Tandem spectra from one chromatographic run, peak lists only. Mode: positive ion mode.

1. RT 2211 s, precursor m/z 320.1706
M/Z	I(rel) [%]
100.0470	100
105.0703	24
111.0472	10
118.0755	13
125.0582	59
125.0904	32
127.0701	13
131.0853	11
159.1208	10
179.1649	16

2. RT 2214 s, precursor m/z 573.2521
M/Z	I(rel) [%]
133.0910	2
253.1014	2
271.1108	6
325.1219	4
343.1359	31
344.1389	7
485.1981	2
501.2300	14
502.2294	4
573.2513	100

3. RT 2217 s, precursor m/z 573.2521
M/Z	I(rel) [%]
253.1033	3
271.1131	7
289.1407	1
325.1239	3
343.1357	27
344.1375	9
486.1996	1
501.2306	13
502.2296	4
573.2523	100

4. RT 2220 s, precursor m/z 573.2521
M/Z	I(rel) [%]
133.0839	2
271.1110	5
289.1277	2
325.1252	2
343.1365	33
344.1373	7
485.2039	2
501.2326	13
502.2365	5
573.2507	100

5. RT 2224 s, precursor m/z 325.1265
M/Z	I(rel) [%]
101.0638	32
106.0673	100
111.0383	32
112.9580	20
114.0982	59
138.0208	25
141.0682	21
145.1022	39
155.0874	72
251.1449	55

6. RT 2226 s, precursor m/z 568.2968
M/Z	I(rel) [%]
100.0478	100
101.0524	11
109.1018	6
113.0925	5
133.0871	31
143.0700	10
215.1395	5

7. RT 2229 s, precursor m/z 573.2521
M/Z	I(rel) [%]
115.0732	1
271.1133	5
325.1216	3
343.1355	33
344.1381	6
485.1974	3
501.2339	11
502.2310	5
573.2520	100

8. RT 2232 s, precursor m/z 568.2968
M/Z	I(rel) [%]
100.0474	100
101.0516	11
133.0852	45
159.0613	4
325.1249	4

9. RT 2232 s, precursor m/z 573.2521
M/Z	I(rel) [%]
109.0997	2
253.1044	2
271.1161	4
271.2035	2
325.1213	2
343.1369	31
344.1367	5
501.2310	12
502.2361	4
573.2507	100

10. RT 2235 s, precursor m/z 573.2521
M/Z	I(rel) [%]
105.0710	2
253.1017	2
271.1115	4
325.1222	3
343.1360	29
344.1373	7
485.2045	2
501.2292	16
502.2306	4
573.2521	100

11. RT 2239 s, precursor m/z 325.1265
M/Z	I(rel) [%]
107.0862	100
109.0587	28
110.1038	50
146.0651	57
168.0779	38
173.0955	33
183.1171	29
192.7738	29
195.1205	28
229.0943	40

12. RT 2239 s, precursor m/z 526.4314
M/Z	I(rel) [%]
105.0391	9
109.0997	9
110.1039	10
119.0803	18
121.0618	14
131.0756	9
133.0881	100
147.0813	10
283.2631	18
316.1909	10

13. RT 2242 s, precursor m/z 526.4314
M/Z	I(rel) [%]
107.0852	11
115.0734	10
116.0791	7
121.1013	25
133.0864	100
135.0812	15
211.1017	7
226.1361	12
331.1481	9
465.2387	10

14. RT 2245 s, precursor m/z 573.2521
M/Z	I(rel) [%]
253.1051	3
271.1127	5
325.1288	5
343.1352	39
344.1372	5
485.2010	2
501.2312	20
502.2285	4
535.4052	2
573.2496	100

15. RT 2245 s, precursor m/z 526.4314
M/Z	I(rel) [%]
109.0992	12
123.0425	19
133.0851	100
144.0875	19
149.0565	14
159.1177	14
185.1299	11
253.1074	18
382.1732	16
469.1198	13

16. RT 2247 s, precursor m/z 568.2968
M/Z	I(rel) [%]
100.0471	100
101.0559	11
133.0874	10

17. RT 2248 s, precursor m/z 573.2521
M/Z	I(rel) [%]
197.0840	1
253.0997	2
271.1137	6
325.1277	2
343.1382	33
344.1418	9
345.1422	2
501.2294	10
502.2324	6
573.2509	100

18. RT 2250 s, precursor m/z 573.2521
M/Z	I(rel) [%]
107.0859	2
271.1127	4
325.1249	3
343.1350	31
344.1378	5
345.1377	2
501.2268	14
502.2327	2
535.4136	3
573.2520	100

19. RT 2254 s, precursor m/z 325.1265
M/Z	I(rel) [%]
107.0914	21
113.9505	100
115.0368	33
141.0706	93
151.0762	24
170.1083	26
209.0914	84
251.0691	33
264.0565	54
311.1057	56

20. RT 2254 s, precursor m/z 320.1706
M/Z	I(rel) [%]
100.0484	64
101.0581	24
109.0277	13
109.0602	12
110.9697	9
125.0583	14
128.0614	8
135.0730	8
149.0221	100
210.0068	13

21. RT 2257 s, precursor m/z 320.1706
M/Z	I(rel) [%]
100.0477	100
105.0683	37
121.0953	14
125.0589	40
149.0239	27
159.1139	15
171.0679	18
183.1144	22
217.9423	15
222.0424	20

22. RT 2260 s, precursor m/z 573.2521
M/Z	I(rel) [%]
133.0904	2
271.1175	3
325.1187	3
343.1344	34
344.1353	3
485.1966	6
486.2001	2
501.2297	13
502.2271	3
573.2506	100

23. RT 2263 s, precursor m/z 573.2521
M/Z	I(rel) [%]
191.9742	2
233.1176	2
271.1150	6
325.1190	3
343.1353	33
344.1437	3
485.2007	3
501.2298	13
502.2365	2
573.2517	100

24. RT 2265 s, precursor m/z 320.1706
M/Z	I(rel) [%]
100.0489	100
111.0679	21
123.0832	14
125.0583	11
130.8847	16
149.0186	24
166.9919	15
171.0579	13
240.0262	17
251.1001	15

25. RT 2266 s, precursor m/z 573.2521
M/Z	I(rel) [%]
109.0963	4
155.0929	3
253.1016	3
271.1129	8
325.1317	4
343.1382	32
344.1346	7
485.2026	3
501.2276	19
573.2493	100

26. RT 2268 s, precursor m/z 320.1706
M/Z	I(rel) [%]
100.0463	100
101.0464	29
107.0900	34
116.9604	27
117.0659	22
125.0610	43
128.0516	22
150.0230	22
207.1194	31
267.1378	22

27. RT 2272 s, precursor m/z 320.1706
M/Z	I(rel) [%]
100.0497	95
101.0597	44
113.9630	35
119.0878	100
125.0584	59
139.0089	41
140.9587	43
173.0916	35
188.1052	40
214.1287	31

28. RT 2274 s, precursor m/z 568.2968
M/Z	I(rel) [%]
100.0480	100
101.0457	9
106.0505	10
109.1028	6
113.0623	5
123.1120	12
159.1144	6
161.0861	6
252.1192	5
295.1765	6

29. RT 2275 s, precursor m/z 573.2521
M/Z	I(rel) [%]
149.0636	5
152.8952	6
253.1494	6
271.1108	5
325.1233	5
343.1346	32
344.1353	5
411.2080	5
501.2324	19
573.2512	100

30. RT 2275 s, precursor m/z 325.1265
M/Z	I(rel) [%]
100.0824	21
105.0709	19
118.0044	13
119.0854	14
124.0195	20
125.0914	15
134.9657	21
158.8647	100
227.9137	14
234.8197	23

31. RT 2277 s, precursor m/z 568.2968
M/Z	I(rel) [%]
100.0466	100
101.0525	12
102.0510	13
105.0655	7
141.0401	7
158.0426	9
189.0478	7
246.0460	11
525.3865	7
553.1201	7

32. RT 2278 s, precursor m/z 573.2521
M/Z	I(rel) [%]
253.1077	5
265.0713	3
325.1278	6
343.1392	23
344.1366	5
430.1185	4
501.1325	4
501.2295	19
502.2252	4
573.2480	100

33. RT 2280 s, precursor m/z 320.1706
M/Z	I(rel) [%]
100.0487	100
116.9949	12
125.0593	16
135.1146	14
141.0661	13
144.9120	25
145.0978	12
156.0898	12
199.8043	14
203.9012	14

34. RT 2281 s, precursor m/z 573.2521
M/Z	I(rel) [%]
133.0862	11
176.0947	8
185.0947	14
205.1611	8
276.1470	11
343.1343	51
344.1255	11
406.8208	10
501.2487	10
573.2532	100

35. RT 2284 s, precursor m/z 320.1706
M/Z	I(rel) [%]
100.0470	100
101.9485	32
113.0135	25
125.0616	31
133.0927	11
155.0872	19
156.8650	17
172.9548	15
184.9265	18
261.9026	15

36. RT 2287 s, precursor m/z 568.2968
M/Z	I(rel) [%]
100.0462	100
101.0460	14
112.0349	11
143.0700	8
155.0002	10
163.0759	12
170.0837	9
251.0829	9
279.1341	11
347.1888	8

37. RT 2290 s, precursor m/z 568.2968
M/Z	I(rel) [%]
100.0469	100
101.0485	18
115.0346	8
143.0616	7
155.0876	11
166.1274	7
175.0661	6
224.1223	6
263.0573	10
267.1251	10

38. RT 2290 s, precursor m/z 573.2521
M/Z	I(rel) [%]
184.9769	11
213.1086	7
226.1545	7
271.1117	8
343.1397	22
344.1421	7
432.8391	6
501.2148	7
502.2131	12
573.2510	100

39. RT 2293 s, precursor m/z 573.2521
M/Z	I(rel) [%]
109.0989	24
118.0716	14
251.0063	13
253.1107	34
343.1365	100
365.8702	26
411.7683	19
501.2202	17
502.2286	37
573.2490	90

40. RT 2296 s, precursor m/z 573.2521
M/Z	I(rel) [%]
147.1159	15
197.0908	11
253.1090	14
271.0503	13
343.1408	15
359.8333	13
418.7624	11
501.2259	31
502.6580	20
573.2498	100

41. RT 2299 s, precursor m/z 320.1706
M/Z	I(rel) [%]
100.0457	100
100.0809	11
106.1148	8
125.0573	24
153.9533	14
174.9203	23
184.8966	8
186.9105	34
202.8472	18
202.9185	10

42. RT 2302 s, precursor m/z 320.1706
M/Z	I(rel) [%]
100.0453	46
140.9551	24
171.0642	25
180.9269	19
185.9209	41
198.9254	24
202.9041	100
234.9477	40
256.8223	24
276.8249	21

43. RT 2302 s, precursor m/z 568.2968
M/Z	I(rel) [%]
100.0456	100
100.0940	7
100.1210	6
101.0477	8
111.0375	14
125.0537	11
143.1635	6
153.0910	10
155.1102	8
309.1794	5

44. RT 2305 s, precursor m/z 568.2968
M/Z	I(rel) [%]
100.0134	21
100.0486	100
101.0473	36
143.0666	30
252.1953	12
309.1122	18
325.1115	22
351.1234	22
402.7965	27
416.7880	15

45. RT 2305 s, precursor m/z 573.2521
M/Z	I(rel) [%]
151.0820	53
171.1438	36
190.0199	46
282.2249	13
293.9899	12
303.0430	40
309.2324	22
309.2987	12
501.2356	18
573.2485	100

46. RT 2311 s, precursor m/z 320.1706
M/Z	I(rel) [%]
127.9800	18
136.0642	32
140.9513	27
142.9255	17
145.0130	27
150.9198	16
152.9485	10
157.0990	92
202.9090	100
254.8016	22

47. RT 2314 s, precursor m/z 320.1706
M/Z	I(rel) [%]
115.0330	100
125.0574	45
126.9915	15
129.9057	24
137.0947	23
144.9159	29
154.9896	33
172.8555	17
182.9179	17
202.9144	53

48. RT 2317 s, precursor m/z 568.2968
M/Z	I(rel) [%]
100.0459	100
100.1041	7
250.2175	8
274.7322	6
327.3725	14
342.6879	13
363.0901	6
401.4623	6
407.8357	6
470.7733	12

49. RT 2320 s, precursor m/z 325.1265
M/Z	I(rel) [%]
114.8753	16
115.0135	56
116.9750	14
130.9513	23
168.9525	15
194.8759	20
200.9177	24
202.8768	27
202.9116	10
220.9207	100

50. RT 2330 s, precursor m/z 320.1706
M/Z	I(rel) [%]
125.0594	9
130.9763	10
140.9562	45
162.9138	12
183.9299	21
184.8860	11
185.0787	16
202.9046	100
220.9131	11
262.8828	16

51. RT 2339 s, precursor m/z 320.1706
M/Z	I(rel) [%]
114.9645	21
116.9955	41
140.9590	20
152.8957	47
173.1185	17
178.9587	20
184.8972	59
186.9392	44
202.9071	100
202.9457	38

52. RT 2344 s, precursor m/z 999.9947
M/Z	I(rel) [%]
349.0690	10
438.4850	7
782.7025	11
820.4118	5
874.6019	100
874.9619	5

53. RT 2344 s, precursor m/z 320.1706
M/Z	I(rel) [%]
108.0444	39
123.0817	23
144.9113	12
161.9069	26
168.8943	11
172.8683	38
174.9184	11
202.9054	100
206.0269	8
266.9617	25

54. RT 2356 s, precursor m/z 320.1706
M/Z	I(rel) [%]
125.0563	19
137.9687	22
140.9538	100
154.8938	34
160.9118	23
162.9087	28
186.9063	26
202.9050	35
214.8512	40
274.8260	22

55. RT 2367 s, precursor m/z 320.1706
M/Z	I(rel) [%]
100.0518	11
113.9032	9
132.9656	24
140.9529	100
160.9322	21
190.9102	55
202.9144	27
216.1727	12
218.8802	31
254.8752	12

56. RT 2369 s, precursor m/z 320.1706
M/Z	I(rel) [%]
128.9396	15
130.8711	33
144.9196	9
146.9704	7
155.9143	12
184.8993	44
198.9312	13
198.9806	8
202.9056	100
212.8545	21

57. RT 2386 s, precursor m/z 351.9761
M/Z	I(rel) [%]
111.9247	7
113.8864	13
152.8965	15
164.8709	6
204.7962	4
214.8565	100
232.8683	57
269.8190	12
280.8778	9
296.6981	5

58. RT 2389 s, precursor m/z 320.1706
M/Z	I(rel) [%]
100.0465	17
100.9374	15
134.8879	15
152.9473	55
158.9030	25
172.8693	25
172.9302	100
198.9666	12
220.9353	18
262.8862	15

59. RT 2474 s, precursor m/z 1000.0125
M/Z	I(rel) [%]
130.9305	100
131.0074	7
369.8292	7
452.0603	6
498.8977	17
541.4450	7
732.0745	6
805.5134	6
836.8902	7
846.4783	14

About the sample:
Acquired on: 6530 QTOF
Run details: run type: blank
Title: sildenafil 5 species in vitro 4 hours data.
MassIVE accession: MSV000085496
